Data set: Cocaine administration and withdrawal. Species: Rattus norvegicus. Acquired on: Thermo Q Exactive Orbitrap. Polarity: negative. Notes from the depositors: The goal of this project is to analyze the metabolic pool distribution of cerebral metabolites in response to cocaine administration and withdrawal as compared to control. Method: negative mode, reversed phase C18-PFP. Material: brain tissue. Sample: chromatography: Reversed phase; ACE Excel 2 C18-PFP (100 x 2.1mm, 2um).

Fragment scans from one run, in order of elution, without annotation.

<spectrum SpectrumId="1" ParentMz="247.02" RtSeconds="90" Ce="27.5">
<mz_array>117.96 128.05</mz_array>
<intensity_array>100 52</intensity_array>
</spectrum>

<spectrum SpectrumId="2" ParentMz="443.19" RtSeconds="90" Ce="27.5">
<mz_array>282.14 284.09 314.22 326.12 327.23 339.16 340.11 355.21 356.39 357.19 358.09 381.19 382.27 383.15 399.19 400.43 401.20 402.16 425.12 426.23</mz_array>
<intensity_array>6 2 5 77 16 10 8 13 5 25 5 46 12 7 59 20 100 21 25 6</intensity_array>
</spectrum>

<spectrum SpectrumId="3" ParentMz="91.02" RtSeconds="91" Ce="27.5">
<mz_array>59.02 70.97 88.88 90.93</mz_array>
<intensity_array>7 9 5 100</intensity_array>
</spectrum>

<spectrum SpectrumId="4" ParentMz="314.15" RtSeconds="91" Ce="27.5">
<mz_array>152.04</mz_array>
<intensity_array>100</intensity_array>
</spectrum>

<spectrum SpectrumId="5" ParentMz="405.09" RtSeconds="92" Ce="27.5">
<mz_array>164.90 168.15 179.05 182.03 183.05 224.99 239.96 241.15 261.57 274.47 275.93 293.00 307.22 314.33 315.87 317.04 342.46 344.03 360.39 361.29 362.21 368.37 372.30 374.14 382.30 386.36 387.27 389.28</mz_array>
<intensity_array>11 7 5 9 9 100 25 7 14 10 8 13 7 8 9 6 6 5 10 51 5 6 10 12 5 11 30 14</intensity_array>
</spectrum>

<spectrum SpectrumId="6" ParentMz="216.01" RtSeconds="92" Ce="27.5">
<mz_array>79.86 80.90 95.98 135.97 137.07 171.13 196.92 216.08</mz_array>
<intensity_array>14 12 2 100 9 3 5 10</intensity_array>
</spectrum>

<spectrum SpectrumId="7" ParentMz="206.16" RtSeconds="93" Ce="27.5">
<mz_array>78.90 96.87 134.06 161.07 162.12 163.04 188.06 191.87</mz_array>
<intensity_array>100 5 3 12 5 3 2 3</intensity_array>
</spectrum>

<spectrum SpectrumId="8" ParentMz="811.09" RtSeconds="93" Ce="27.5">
<mz_array>405.14</mz_array>
<intensity_array>100</intensity_array>
</spectrum>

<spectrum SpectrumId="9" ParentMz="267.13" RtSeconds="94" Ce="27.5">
<mz_array>134.91 136.00</mz_array>
<intensity_array>100 2</intensity_array>
</spectrum>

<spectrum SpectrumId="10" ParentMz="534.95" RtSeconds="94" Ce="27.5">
<mz_array>267.18</mz_array>
<intensity_array>100</intensity_array>
</spectrum>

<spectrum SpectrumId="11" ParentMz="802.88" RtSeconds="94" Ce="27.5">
<mz_array>267.12 534.98</mz_array>
<intensity_array>59 100</intensity_array>
</spectrum>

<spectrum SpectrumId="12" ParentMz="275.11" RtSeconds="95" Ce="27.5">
<mz_array>128.04 145.02 146.03 231.10 257.17</mz_array>
<intensity_array>30 100 7 3 9</intensity_array>
</spectrum>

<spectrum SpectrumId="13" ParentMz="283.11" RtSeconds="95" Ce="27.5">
<mz_array>151.05 152.07</mz_array>
<intensity_array>100 3</intensity_array>
</spectrum>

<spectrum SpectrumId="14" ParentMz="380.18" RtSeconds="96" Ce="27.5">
<mz_array>145.98 200.03 263.19 290.18 308.09 309.23 362.14 363.30</mz_array>
<intensity_array>3 3 5 3 100 12 21 2</intensity_array>
</spectrum>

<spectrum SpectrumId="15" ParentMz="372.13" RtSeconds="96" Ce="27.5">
<mz_array>133.92 192.01 193.13 210.01 211.12</mz_array>
<intensity_array>4 37 3 100 5</intensity_array>
</spectrum>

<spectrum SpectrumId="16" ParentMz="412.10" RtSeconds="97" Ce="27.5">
<mz_array>128.00 134.89 282.93</mz_array>
<intensity_array>7 31 100</intensity_array>
</spectrum>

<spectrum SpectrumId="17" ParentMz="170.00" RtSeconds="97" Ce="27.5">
<mz_array>57.98 66.98 108.04 125.85 127.95 141.95 169.90</mz_array>
<intensity_array>2 17 2 73 100 15 2</intensity_array>
</spectrum>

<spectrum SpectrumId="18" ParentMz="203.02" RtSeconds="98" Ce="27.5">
<mz_array>96.89 121.01 122.93 124.06 172.91 173.94 202.91</mz_array>
<intensity_array>3 4 52 3 100 7 6</intensity_array>
</spectrum>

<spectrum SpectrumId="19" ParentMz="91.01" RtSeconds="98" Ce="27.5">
<mz_array>59.00 70.91 88.85 90.95</mz_array>
<intensity_array>6 10 4 100</intensity_array>
</spectrum>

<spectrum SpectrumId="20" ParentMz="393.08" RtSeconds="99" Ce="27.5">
<mz_array>184.03 313.02 314.01</mz_array>
<intensity_array>12 100 11</intensity_array>
</spectrum>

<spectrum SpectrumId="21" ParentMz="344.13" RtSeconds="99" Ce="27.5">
<mz_array>151.00 190.01 233.93 258.02 282.13 285.11 300.07 302.10 303.16 326.07</mz_array>
<intensity_array>2 37 8 5 17 8 100 13 3 7</intensity_array>
</spectrum>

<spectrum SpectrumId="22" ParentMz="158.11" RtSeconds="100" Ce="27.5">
<mz_array>115.99 158.08</mz_array>
<intensity_array>100 13</intensity_array>
</spectrum>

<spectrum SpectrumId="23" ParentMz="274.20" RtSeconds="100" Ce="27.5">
<mz_array>173.14 230.07 231.17 256.19</mz_array>
<intensity_array>12 100 3 2</intensity_array>
</spectrum>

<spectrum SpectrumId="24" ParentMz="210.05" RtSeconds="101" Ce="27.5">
<mz_array>192.04</mz_array>
<intensity_array>100</intensity_array>
</spectrum>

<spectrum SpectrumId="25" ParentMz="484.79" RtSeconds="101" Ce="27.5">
<mz_array>214.22 215.18 230.03 262.42 273.12 274.19 386.09 394.01 440.25 441.07 448.13 449.23 452.74 453.61 466.09 467.15 475.83</mz_array>
<intensity_array>8 2 3 2 7 100 4 2 2 3 3 5 3 3 8 20 3</intensity_array>
</spectrum>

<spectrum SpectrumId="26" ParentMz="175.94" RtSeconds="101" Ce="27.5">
<mz_array>114.13 117.08 128.95 131.00 131.98 147.81 148.89 156.98 173.99 176.03</mz_array>
<intensity_array>1 1 1 1 1 8 1 1 1 100</intensity_array>
</spectrum>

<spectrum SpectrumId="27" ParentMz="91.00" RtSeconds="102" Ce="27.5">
<mz_array>58.98 71.02 88.94 90.93</mz_array>
<intensity_array>7 9 3 100</intensity_array>
</spectrum>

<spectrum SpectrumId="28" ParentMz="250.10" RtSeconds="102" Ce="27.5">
<mz_array>78.91 126.02 136.95 169.19 170.10 177.11 179.34 180.01 181.01 187.16 205.03 206.08 221.21 231.38 232.04 233.06 235.23</mz_array>
<intensity_array>83 12 4 3 19 27 11 100 4 3 9 6 4 7 20 7 3</intensity_array>
</spectrum>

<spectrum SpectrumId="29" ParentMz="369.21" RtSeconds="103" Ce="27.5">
<mz_array>158.15 169.14 180.98 199.03 202.15 211.16 217.01 231.09 241.09 243.06 249.16 261.02 271.05 279.11 289.20 296.17 307.18 309.12 352.01</mz_array>
<intensity_array>3 11 16 63 60 8 3 4 3 61 19 46 20 21 5 12 3 5 100</intensity_array>
</spectrum>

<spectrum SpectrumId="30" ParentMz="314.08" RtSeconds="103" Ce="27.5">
<mz_array>270.06</mz_array>
<intensity_array>100</intensity_array>
</spectrum>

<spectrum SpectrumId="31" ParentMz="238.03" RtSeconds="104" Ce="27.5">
<mz_array>194.07</mz_array>
<intensity_array>100</intensity_array>
</spectrum>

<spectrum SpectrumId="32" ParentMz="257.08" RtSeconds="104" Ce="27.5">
<mz_array>99.98 123.94 124.90 137.07 138.63 139.27 142.09 167.03 184.11 194.18 195.20 196.09 199.02 201.14 214.07 238.11 239.25 240.15</mz_array>
<intensity_array>8 13 100 5 2 4 3 24 2 7 2 19 2 4 21 26 4 63</intensity_array>
</spectrum>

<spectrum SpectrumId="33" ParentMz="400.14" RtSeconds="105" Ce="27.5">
<mz_array>194.11 238.07 356.19</mz_array>
<intensity_array>68 5 100</intensity_array>
</spectrum>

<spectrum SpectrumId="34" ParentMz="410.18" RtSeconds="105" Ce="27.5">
<mz_array>229.04 273.16 290.04 291.27 349.20 375.07 391.45 392.34 393.07 394.02</mz_array>
<intensity_array>4 8 100 4 5 3 2 28 81 3</intensity_array>
</spectrum>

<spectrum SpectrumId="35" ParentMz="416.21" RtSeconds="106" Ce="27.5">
<mz_array>124.90 125.91 157.95 176.07 218.03 223.07 230.05 231.08 247.96 290.05 290.99 372.39 373.12 374.12 375.18 398.33 399.08</mz_array>
<intensity_array>100 4 5 6 6 7 31 2 3 23 4 4 30 22 4 2 9</intensity_array>
</spectrum>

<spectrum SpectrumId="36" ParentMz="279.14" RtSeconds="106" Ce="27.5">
<mz_array>134.00 143.99 159.94 235.04 261.04</mz_array>
<intensity_array>2 6 100 6 8</intensity_array>
</spectrum>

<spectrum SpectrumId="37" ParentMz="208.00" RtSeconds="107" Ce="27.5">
<mz_array>108.94 109.95 165.89 166.92 208.06</mz_array>
<intensity_array>100 5 21 2 18</intensity_array>
</spectrum>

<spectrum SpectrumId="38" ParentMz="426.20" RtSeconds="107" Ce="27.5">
<mz_array>128.91 134.95 135.99 157.95 159.02 164.96 176.01 218.01 229.99 282.98 290.09 291.03 347.04 384.18 385.14 407.08 408.12</mz_array>
<intensity_array>2 100 4 17 2 2 6 10 18 5 53 7 8 15 2 2 5</intensity_array>
</spectrum>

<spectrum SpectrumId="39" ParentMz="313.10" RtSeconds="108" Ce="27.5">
<mz_array>184.07 231.08 233.00 234.11 249.10</mz_array>
<intensity_array>5 28 100 12 2</intensity_array>
</spectrum>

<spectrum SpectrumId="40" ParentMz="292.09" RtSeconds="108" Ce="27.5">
<mz_array>100.93 130.00 161.02 172.05 202.03 214.23 232.12 243.99 274.11</mz_array>
<intensity_array>5 13 7 4 100 4 12 44 7</intensity_array>
</spectrum>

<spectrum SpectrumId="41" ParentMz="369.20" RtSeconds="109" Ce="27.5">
<mz_array>158.06 169.08 180.99 199.01 202.03 211.10 230.93 243.01 249.08 261.06 271.21 279.01 296.19 309.07 325.04 341.11 352.05</mz_array>
<intensity_array>3 8 11 39 33 5 2 30 12 22 10 10 5 2 9 10 100</intensity_array>
</spectrum>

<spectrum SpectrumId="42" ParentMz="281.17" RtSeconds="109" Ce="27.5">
<mz_array>134.97 136.05 190.98 200.94 249.04 263.00</mz_array>
<intensity_array>100 6 7 3 10 7</intensity_array>
</spectrum>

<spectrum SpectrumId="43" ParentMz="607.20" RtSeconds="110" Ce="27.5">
<mz_array>224.07 270.04 283.90 292.11 314.00 355.17 427.21 445.12 517.09 518.06 589.35</mz_array>
<intensity_array>4 8 2 3 21 3 15 27 100 2 2</intensity_array>
</spectrum>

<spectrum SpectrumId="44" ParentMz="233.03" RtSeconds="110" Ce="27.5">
<mz_array>80.87 96.90 152.96 153.96</mz_array>
<intensity_array>4 3 100 7</intensity_array>
</spectrum>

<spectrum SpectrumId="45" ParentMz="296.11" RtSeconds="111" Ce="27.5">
<mz_array>133.05 149.97 151.04 164.03 191.01 206.03 264.05 278.15</mz_array>
<intensity_array>9 100 6 7 3 12 6 4</intensity_array>
</spectrum>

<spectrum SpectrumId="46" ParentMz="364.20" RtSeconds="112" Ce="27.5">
<mz_array>217.03 277.16 278.06</mz_array>
<intensity_array>2 100 8</intensity_array>
</spectrum>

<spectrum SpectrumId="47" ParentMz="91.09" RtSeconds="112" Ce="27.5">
<mz_array>58.98 70.98 89.01 91.01</mz_array>
<intensity_array>6 8 4 100</intensity_array>
</spectrum>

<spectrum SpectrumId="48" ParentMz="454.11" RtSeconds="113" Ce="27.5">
<mz_array>170.15 214.10 231.11 256.13 274.13 435.13 436.15</mz_array>
<intensity_array>3 4 7 8 100 4 3</intensity_array>
</spectrum>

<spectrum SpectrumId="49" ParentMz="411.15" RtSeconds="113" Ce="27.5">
<mz_array>127.93 134.01 135.05 281.24 281.96 393.08</mz_array>
<intensity_array>100 57 2 3 15 2</intensity_array>
</spectrum>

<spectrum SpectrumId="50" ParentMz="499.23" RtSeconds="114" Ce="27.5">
<mz_array>179.12 210.09 226.06 254.11 255.24 272.09 273.16 480.03 481.09</mz_array>
<intensity_array>3 4 6 14 2 100 8 2 4</intensity_array>
</spectrum>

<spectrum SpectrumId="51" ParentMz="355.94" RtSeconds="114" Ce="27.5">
<mz_array>193.96 284.12 311.26 312.10 338.18</mz_array>
<intensity_array>100 4 3 19 3</intensity_array>
</spectrum>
